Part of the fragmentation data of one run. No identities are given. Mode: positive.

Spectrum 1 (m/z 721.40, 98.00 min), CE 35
704.11=999;705.10=413;661.35=322;422.35=280;608.36=268;662.10=256;576.72=196;622.39=191;664.81=189;558.34=187;557.50=172;594.40=167;530.60=161;685.36=160;236.72=159;367.26=151;623.48=143;252.95=133;349.57=131;504.52=129;681.17=128;721.64=128;202.91=119;405.09=119;351.23=117;559.86=117;467.01=114;437.39=114

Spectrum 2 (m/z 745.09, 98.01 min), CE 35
704.00=999;745.47=140;721.50=136;703.35=129;726.42=35;674.00=32;571.81=32

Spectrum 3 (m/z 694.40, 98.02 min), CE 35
497.05=999;235.02=199;322.90=151;278.99=120;454.97=92;309.06=79;658.57=78;265.07=69;367.05=52;221.10=41;659.20=30

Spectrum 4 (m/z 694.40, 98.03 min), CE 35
497.07=999;498.18=258;234.97=194;278.90=119;658.68=119;322.96=99;455.11=86;309.05=85;366.99=49;265.08=47;659.83=43

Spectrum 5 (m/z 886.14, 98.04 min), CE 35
704.02=999;800.17=471;842.06=460;506.11=298;486.00=197;572.10=137;425.98=123;832.22=116;618.14=106;384.00=77;342.04=73;754.08=70;710.13=65;705.01=58;850.04=56;449.93=51;554.03=47;325.14=44;410.12=41;824.08=40;703.40=36;437.98=35;673.76=31;721.40=30

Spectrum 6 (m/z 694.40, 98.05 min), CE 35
497.08=999;498.22=718;499.20=648;234.91=287;236.08=149;323.03=123;660.32=115;278.96=114;661.03=108;324.07=108;237.00=87;455.07=84;311.14=79;325.06=74;279.95=71;267.09=67;367.12=67;456.13=66;457.02=64;310.12=56;309.07=50;280.92=48;364.99=48;677.87=44;366.40=43;618.72=39;411.19=35;414.83=32

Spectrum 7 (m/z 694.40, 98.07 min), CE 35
497.04=999;234.96=223;498.21=167;322.94=125;278.90=116;455.05=105;658.86=105;309.01=75;367.00=62;265.06=51;221.11=36;659.92=30

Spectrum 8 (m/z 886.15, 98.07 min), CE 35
703.98=999;842.14=536;800.19=453;506.10=285;486.01=221;832.08=173;617.98=118;383.97=109;426.03=108;754.13=106;571.89=106;341.97=100;705.14=67;710.18=61;450.13=56;553.95=52;410.10=48;721.28=44;867.78=44;850.09=41;468.10=39;668.05=36;573.00=30;692.33=30;673.84=30

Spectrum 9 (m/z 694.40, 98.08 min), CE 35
497.08=999;499.18=856;498.14=804;235.07=297;323.02=248;278.91=187;661.00=155;455.14=135;660.29=124;236.01=123;324.06=107;311.20=107;310.16=92;354.92=83;236.99=83;324.88=78;367.37=74;280.02=73;678.99=66;266.45=58;456.38=56;281.04=56;366.62=55;309.13=53;677.77=50;265.13=47;267.15=46;369.28=43

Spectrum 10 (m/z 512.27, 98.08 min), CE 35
494.36=999;495.21=698;327.22=630;452.40=469;484.59=435;302.15=351;480.30=331;369.59=308;379.43=304;344.36=265;449.21=238;463.20=232;414.06=228;160.72=227;310.29=209;289.06=209;483.27=205;465.56=197;316.29=191;425.49=184;406.21=158;436.34=153;448.54=142;372.53=134;466.45=129;450.37=126;325.74=121;208.95=121

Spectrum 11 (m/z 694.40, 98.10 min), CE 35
498.18=999;497.17=980;499.17=884;234.88=317;660.80=251;278.91=235;322.86=203;455.12=161;235.94=124;323.94=108;237.08=108;660.05=108;367.01=90;280.14=81;311.03=81;456.11=81;325.10=77;280.96=74;456.98=73;309.19=71;678.57=68;267.09=67;496.52=64;659.01=63;310.03=62;368.03=58;264.91=58;263.10=51

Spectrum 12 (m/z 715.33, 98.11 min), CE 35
696.96=999;657.48=499;679.38=465;697.65=410;629.32=312;491.34=266;655.35=252;501.17=220;623.66=218;668.92=197;567.52=185;233.00=184;585.44=181;296.96=165;665.38=163;508.51=161;706.21=160;682.94=149;647.13=141;627.17=140;715.67=133;532.16=130;671.45=128;383.38=125;207.25=123;339.17=122;571.43=119;654.38=118

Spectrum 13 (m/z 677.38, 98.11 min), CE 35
659.43=999;617.42=976;633.47=707;644.76=489;641.39=398;287.12=366;470.97=366;611.93=316;619.18=272;547.31=268;433.38=265;511.81=265;661.23=252;341.35=250;529.60=245;457.49=217;387.43=205;618.19=203;607.19=201;520.63=198;579.59=193;283.31=193;293.47=192;573.61=188;255.18=180;407.37=178;343.18=173;446.96=173

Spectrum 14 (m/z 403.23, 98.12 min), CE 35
319.25=999;328.99=739;340.47=301;318.25=131;271.10=112;384.40=77;328.36=77;168.91=72;341.33=71;345.20=67;385.44=67;317.24=66;403.31=64;343.14=57;272.85=56;153.02=52;375.15=50;221.10=50;302.16=47;362.40=44;212.98=44;389.42=42;197.14=39;251.13=38;283.23=38;360.85=37;331.16=37;168.28=33

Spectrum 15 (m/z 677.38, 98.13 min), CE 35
659.52=999;633.25=465;645.36=462;658.59=386;505.06=303;423.33=246;619.29=215;577.47=194;617.29=192;465.35=182;421.60=160;603.25=159;621.80=156;575.22=139;547.02=139;495.54=126;439.22=122;561.56=119;483.46=114;539.25=113;528.35=112;405.50=107;203.91=107;240.99=102;611.19=102;585.47=101;614.96=101;399.28=96

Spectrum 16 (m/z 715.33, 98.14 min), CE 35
697.61=999;679.14=552;681.41=375;696.78=353;491.36=329;657.89=303;512.08=266;715.25=264;335.60=246;615.29=231;669.59=230;425.68=223;371.00=222;671.51=218;569.70=218;571.45=216;595.48=213;655.31=213;667.16=210;560.42=210;641.12=207;685.27=202;660.97=197;427.46=196;513.58=193;627.27=189;662.88=183;292.13=176

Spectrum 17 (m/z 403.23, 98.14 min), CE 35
319.14=999;328.89=637;340.50=331;318.34=166;385.20=143;341.49=113;270.99=96;272.94=85;384.34=70;311.21=66;316.46=64;387.22=59;345.24=58;361.19=48;403.40=48;331.08=47;375.21=43;299.18=39;283.29=36;268.70=35;325.44=34;187.10=33;221.19=32;197.02=30;143.13=30

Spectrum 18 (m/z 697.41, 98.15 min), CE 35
498.14=999;500.05=526;499.06=493;497.06=412;661.90=333;236.98=190;679.52=180;234.84=158;323.12=138;660.84=116;280.08=95;324.00=89;458.03=82;324.94=79;368.09=77;312.07=77;278.93=68;235.70=68;367.08=64;223.04=54;353.30=51;455.96=51;412.10=48;266.84=48;454.99=47;281.13=46;224.24=46;325.95=46

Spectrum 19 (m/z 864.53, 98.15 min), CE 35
847.20=999;683.30=501;743.31=415;665.16=356;828.54=242;682.56=223;669.31=120;730.35=102;501.33=94;329.05=93;483.72=87;516.95=78;531.01=70;804.59=62;845.91=62;704.36=61;829.16=61;595.38=60;820.53=58;417.14=55;302.25=52;864.82=51;477.03=50;576.40=48;601.11=48;403.13=41;519.43=40;522.76=38

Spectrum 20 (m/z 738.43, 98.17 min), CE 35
541.10=999;235.01=230;278.92=179;540.46=131;367.02=116;499.02=115;323.08=113;702.66=107;309.08=75;221.06=56;411.01=52;595.44=50;264.95=46

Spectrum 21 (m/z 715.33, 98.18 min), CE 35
697.45=999;655.29=752;679.03=700;491.34=622;407.19=390;289.10=351;411.26=296;681.31=293;533.06=268;628.98=216;425.48=214;541.30=211;593.18=211;714.95=206;431.34=177;641.30=173;349.04=168;447.24=160;368.17=158;609.17=154;585.40=151;257.19=148;648.56=148;660.84=148;662.99=148;246.03=146;414.24=146;519.03=145

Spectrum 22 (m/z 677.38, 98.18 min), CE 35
659.40=999;633.44=764;529.23=490;599.12=449;588.03=430;295.49=392;544.97=374;375.15=337;351.19=330;361.55=322;587.33=312;658.25=310;616.46=266;559.35=239;493.40=229;475.37=228;641.65=225;473.03=225;480.30=216;677.34=212;617.53=212;336.14=207;467.70=207;501.12=205;353.44=201;557.25=187;581.73=187;603.37=184

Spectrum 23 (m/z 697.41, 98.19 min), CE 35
499.10=999;498.11=821;497.08=696;500.16=424;235.08=212;236.15=193;322.81=165;662.01=156;237.10=152;455.96=141;661.25=133;311.29=125;280.90=120;457.04=119;660.42=101;278.94=101;323.98=93;679.53=77;370.46=74;223.02=73;279.84=71;455.07=69;312.14=63;678.60=52;410.73=51;367.08=50;238.09=49;268.15=46

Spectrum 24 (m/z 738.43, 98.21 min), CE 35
541.17=999;235.05=196;278.95=189;540.53=144;323.02=116;367.04=88;309.09=88;499.14=84;265.06=70;595.47=59;221.10=47;702.90=47;701.95=32

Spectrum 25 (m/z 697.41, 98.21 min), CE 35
498.21=999;499.07=903;497.13=836;500.16=449;234.90=310;660.76=227;323.15=214;235.93=174;325.07=135;323.98=119;661.41=117;311.06=114;281.09=110;278.99=106;280.07=101;367.03=101;237.05=101;309.16=99;455.33=95;369.17=90;310.18=88;265.26=86;367.97=86;662.09=82;679.36=81;456.11=69;457.16=67;266.98=67

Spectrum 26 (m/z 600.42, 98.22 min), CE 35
582.38=999;564.35=378;516.28=273;557.12=228;365.40=138;311.37=118;233.37=116;515.45=114;360.27=108;351.18=107;265.05=106;325.15=105;359.38=102;569.53=102;415.29=101;321.26=100;512.43=97;565.32=91;480.67=89;583.51=88;379.44=83;438.69=82;495.32=80;419.38=78;201.21=78;198.94=73;539.38=72;418.39=72

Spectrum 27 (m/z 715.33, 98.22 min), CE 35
697.54=999;698.50=741;699.26=561;658.17=358;670.01=321;428.73=294;628.63=281;519.62=270;659.08=223;466.28=217;463.13=192;641.25=188;265.18=172;568.67=167;583.99=153;533.31=148;651.45=148;597.32=145;596.29=143;359.01=139;595.11=138;449.32=134;532.11=133;493.78=132;566.07=132;357.10=128;680.85=123;544.07=123

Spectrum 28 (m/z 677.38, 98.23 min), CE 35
661.41=999;660.55=687;589.91=654;409.20=540;361.17=380;377.47=375;546.67=343;293.36=314;511.22=303;298.23=298;477.13=293;587.22=246;207.34=234;482.34=228;384.41=218;634.75=218;426.22=213;596.40=210;521.43=194;609.73=188;629.52=178;392.04=167;491.42=158;490.46=157;400.97=157;536.28=154;408.39=153;574.67=148

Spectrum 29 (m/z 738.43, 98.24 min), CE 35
541.24=999;234.94=203;278.91=200;540.59=165;367.06=153;499.15=115;309.12=115;323.11=100;595.42=98;702.61=83;264.96=68;719.99=62;720.88=49;596.55=46;410.99=42;221.14=37;321.03=32

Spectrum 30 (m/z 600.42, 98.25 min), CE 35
582.39=999;557.25=347;516.29=300;564.27=276;411.42=253;447.45=175;549.40=161;539.42=137;202.96=120;365.37=119;313.11=109;393.38=109;379.43=107;502.56=105;554.20=102;301.32=102;435.33=100;349.31=99;273.21=97;325.11=97;255.16=93;209.16=93;433.40=90;366.28=88;503.23=88;415.33=87;457.46=87;299.44=86

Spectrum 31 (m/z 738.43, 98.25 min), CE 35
542.16=999;541.02=650;234.89=208;278.80=124;500.06=119;366.95=107;323.31=93;498.94=76;309.14=61;368.04=61;322.64=55;236.02=54;703.94=46;276.99=45;410.61=45;720.91=42;280.21=40;498.29=38;661.29=38;513.32=35;266.13=35;264.83=34;388.86=32;703.00=32

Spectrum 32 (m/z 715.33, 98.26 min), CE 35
697.55=999;699.24=519;679.45=412;437.39=389;559.73=345;421.09=313;589.26=306;649.84=286;332.43=285;655.75=270;465.28=268;641.13=240;463.05=234;661.76=224;706.80=208;520.62=203;473.79=175;386.26=173;579.10=172;649.11=166;443.30=165;525.01=162;527.29=159;541.42=155;523.69=142;519.33=140;670.32=139;311.27=135

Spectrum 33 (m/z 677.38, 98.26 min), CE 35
660.32=999;580.69=596;602.00=475;648.13=366;651.43=345;263.49=339;337.75=319;586.64=314;589.52=296;611.90=291;335.30=286;419.14=272;291.40=263;302.49=263;661.56=250;435.81=250;497.13=236;626.40=221;413.58=200;630.19=200;532.31=191;467.69=187;478.40=177;618.12=167;552.63=143;367.35=135;474.44=134;585.53=134

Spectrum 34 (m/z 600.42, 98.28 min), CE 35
582.48=999;255.19=267;557.41=258;564.40=240;233.00=217;269.94=210;516.49=206;451.64=165;365.19=141;185.20=133;567.51=132;284.25=131;282.22=125;349.35=123;360.14=122;239.16=120;221.25=118;414.85=113;529.64=110;195.11=108;251.18=105;515.66=102;223.16=102;299.22=99;367.19=97;225.08=96;583.57=95;313.45=93

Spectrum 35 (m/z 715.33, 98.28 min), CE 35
519.44=999;698.04=827;598.67=724;699.35=665;491.31=449;579.82=422;567.24=417;453.66=411;642.71=398;417.34=379;597.59=366;591.49=311;683.34=289;657.75=289;655.10=284;428.89=275;442.60=251;309.05=247;301.07=237;433.32=221;672.75=211;361.57=209;615.39=207;487.41=203;340.96=199;222.95=190;520.21=184;698.73=178

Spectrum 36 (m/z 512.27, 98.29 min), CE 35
430.61=999;466.72=749;494.42=632;495.34=562;445.09=324;379.98=324;350.39=324;393.32=256;462.90=239;354.05=239;206.93=227;394.13=226;381.01=221;465.58=218;189.22=183;376.35=176;449.35=176;367.22=140;482.05=140;328.19=128;424.96=128;420.71=127;366.14=114;323.23=105;191.18=105;192.11=105;360.27=105;349.48=96

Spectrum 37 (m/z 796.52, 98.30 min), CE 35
750.72=999;322.99=679;796.45=670;705.18=646;664.06=578;518.95=551;563.77=527;501.53=513;650.62=504;520.32=502;690.29=491;368.23=486;621.09=480;708.05=408;716.72=369;634.03=344;441.58=344;492.70=343;448.24=330;760.90=330;735.97=325;661.32=321;498.64=312;737.27=301;423.32=290;725.15=281;602.52=266;347.27=266

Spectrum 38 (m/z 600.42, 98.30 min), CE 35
583.38=999;558.19=652;411.20=456;299.15=308;255.35=274;540.16=210;345.05=206;565.34=201;584.43=196;282.21=184;250.60=177;550.16=173;517.49=169;471.05=165;448.28=163;573.20=156;393.40=155;439.07=151;280.28=150;391.11=149;209.11=146;252.76=146;379.23=145;265.18=138;296.97=128;435.37=126;353.22=119;443.37=119

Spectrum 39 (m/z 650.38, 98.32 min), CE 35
453.00=999;191.00=171;234.99=154;411.08=120;615.09=105;278.97=103;614.31=97;323.01=73;309.07=67;631.58=66;632.85=59;264.98=55;366.97=40;352.76=35

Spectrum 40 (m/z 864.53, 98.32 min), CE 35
683.09=999;846.69=883;828.89=308;665.43=177;501.36=144;732.34=114;465.46=95;551.37=88;743.28=78;518.92=60;829.61=56;578.26=55;811.14=51;659.34=50;647.56=47;650.16=47;814.28=46;431.95=42;804.56=40;293.20=40;649.30=35;864.86=33;517.50=32;790.56=31;424.22=31;499.27=30;696.68=30

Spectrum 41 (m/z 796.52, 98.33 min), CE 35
778.16=999;664.14=532;759.95=504;616.38=492;662.79=483;774.28=430;440.11=386;344.30=360;694.33=344;414.47=340;754.11=340;489.38=331;520.00=329;614.05=328;578.46=323;524.49=299;704.00=291;710.80=273;486.46=257;563.26=241;715.67=226;704.92=220;600.27=217;743.56=217;582.37=211;764.47=195;522.22=191;501.47=191

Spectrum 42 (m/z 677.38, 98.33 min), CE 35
548.54=999;659.80=875;239.27=809;660.86=755;353.25=715;386.35=682;669.24=681;617.30=657;317.44=623;677.28=608;626.67=583;610.12=558;242.11=533;356.78=462;661.47=460;418.57=458;545.49=446;546.63=440;549.44=435;297.20=435;466.24=423;513.33=421;396.30=411;603.14=411;515.29=402;489.20=380;447.29=370;670.06=370

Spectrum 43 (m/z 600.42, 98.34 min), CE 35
411.21=999;583.19=760;568.39=352;527.35=288;565.51=270;287.36=258;558.08=244;412.25=242;274.35=242;265.40=194;543.24=194;413.59=183;584.50=178;209.01=177;311.37=175;383.50=169;393.13=167;255.33=162;365.12=151;286.45=150;225.05=147;262.36=139;552.39=138;517.45=135;273.14=128;491.27=126;278.35=125;586.28=123

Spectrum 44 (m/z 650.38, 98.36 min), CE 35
453.05=999;614.92=200;234.97=196;191.00=174;411.03=159;278.90=118;309.06=114;323.14=71;265.04=70;366.99=51;221.08=42;614.03=41;352.87=31

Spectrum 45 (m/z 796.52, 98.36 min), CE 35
505.26=999;777.79=921;744.21=891;761.31=799;778.48=779;501.44=724;729.98=662;492.15=648;516.41=504;722.14=490;581.29=485;564.62=470;747.23=455;706.75=405;434.46=386;400.43=347;736.30=335;487.42=331;593.28=330;610.47=314;644.63=302;480.23=292;511.46=292;665.50=290;645.63=280;268.42=279;598.38=278;638.21=278

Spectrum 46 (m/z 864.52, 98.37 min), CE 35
846.96=999;682.91=705;665.31=330;501.25=190;828.78=185;519.29=146;483.42=84;647.64=81;811.32=72;597.87=57;829.50=53;439.55=47;847.78=47;465.41=45;546.44=43;804.18=36;375.22=36;704.09=32;786.31=32;649.45=30;447.59=30

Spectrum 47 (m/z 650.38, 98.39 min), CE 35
453.03=999;614.84=215;191.04=164;235.03=158;411.00=140;278.95=130;309.01=83;323.05=78;265.03=61;367.04=56;352.74=36

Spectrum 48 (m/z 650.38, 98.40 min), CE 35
271.04=999;519.11=632;453.07=527;614.85=118;454.18=87;191.02=80;234.94=79;411.00=71;279.00=60;565.02=56;433.06=56;309.01=48;475.18=40;322.98=40;265.08=32

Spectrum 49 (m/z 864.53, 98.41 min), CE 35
684.08=999;848.09=839;807.39=245;666.30=190;829.95=181;363.39=173;640.15=168;393.07=140;701.79=121;607.56=118;371.22=102;330.26=102;678.31=96;777.55=95;277.40=94;299.11=87;806.36=87;779.52=87;689.46=85;744.57=85;617.22=73;743.85=71;310.97=68;520.33=64;487.46=64;805.57=64;529.07=61;354.33=60

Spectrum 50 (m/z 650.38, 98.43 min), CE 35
271.06=999;453.08=719;519.07=620;454.09=140;410.98=121;190.96=118;235.01=110;614.89=91;278.91=79;309.00=76;565.13=59;433.09=46;323.10=46;452.45=45;264.98=43;366.93=36;475.11=35

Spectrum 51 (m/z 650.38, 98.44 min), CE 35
272.16=999;520.25=858;271.10=834;453.09=364;454.10=287;519.39=284;455.10=262;566.12=114;190.95=101;617.03=69;434.20=68;234.99=61;413.15=57;475.98=54;278.98=52;411.11=51;616.32=49;236.10=44;192.20=43;265.80=39;266.97=36;323.09=30

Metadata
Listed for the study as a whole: Petroselinum crispum, blank sample
Instrument: LTQ-FT (Thermo Fisher Scientific)
Sample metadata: treatment: greenhouse grown, 15N labeled; tissue: shoot; cultivar: Paramount; organism: Petroselinum crispum
Data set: LC-MS analysis of parsley
